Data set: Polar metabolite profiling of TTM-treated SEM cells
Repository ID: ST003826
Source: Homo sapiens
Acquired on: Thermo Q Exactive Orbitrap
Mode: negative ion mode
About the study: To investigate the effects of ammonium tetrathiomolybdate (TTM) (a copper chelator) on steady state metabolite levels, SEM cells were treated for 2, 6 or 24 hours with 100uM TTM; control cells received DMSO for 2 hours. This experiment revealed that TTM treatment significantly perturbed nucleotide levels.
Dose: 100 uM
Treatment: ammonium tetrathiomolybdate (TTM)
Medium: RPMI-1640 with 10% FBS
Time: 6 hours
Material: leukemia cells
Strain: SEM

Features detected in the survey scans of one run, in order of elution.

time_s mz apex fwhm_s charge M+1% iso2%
391 138.002 9.7e5 59 - - -
391 327.056 8.2e5 8 - - -
391 154.996 7.0e5 8 - - -
391 206.067 6.1e5 20 - - -
391 690.029 5.6e5 10 - - -
391 307.047 5.5e5 14 - - -
391 173.045 3.7e5 53 - - -
392 165.996 2.2e6 13 - - -
392 155.009 2.0e6 16 - - -
392 434.062 1.2e6 8 - - -
392 111.020 7.4e5 12 - - -
392 405.067 6.3e5 15 - - -
392 185.045 4.9e5 25 - - -
392 184.061 4.6e5 8 - - -
393 659.014 2.2e6 10 - - -
393 101.024 2.0e6 16 - - -
393 273.061 1.5e6 12 - - -
393 761.968 8.8e5 12 - - -
393 537.008 8.5e5 14 - - -
393 255.062 6.3e5 9 - - -
393 782.948 5.9e5 8 - - -
393 373.058 5.7e5 7 - - -
393 83.014 4.3e5 15 - - -
393 317.068 4.2e5 10 - - -
393 91.249 3.3e5 6 - - -
394 205.035 2.4e6 30 - - -
394 120.999 2.4e6 12 - - -
394 215.056 1.8e6 10 - - -
394 313.056 1.7e6 10 - - -
394 379.069 1.6e6 12 - - -
394 290.056 1.0e6 9 - - -
394 364.056 9.4e5 9 - - -
394 403.088 7.6e5 14 - - -
394 203.056 7.6e5 40 - - -
394 367.051 7.5e5 5 - - -
394 451.090 6.8e5 13 - - -
394 270.061 6.6e5 15 - - -
394 316.067 6.5e5 16 - - -
394 242.066 6.1e5 13 - - -
394 116.035 5.9e5 16 - - -
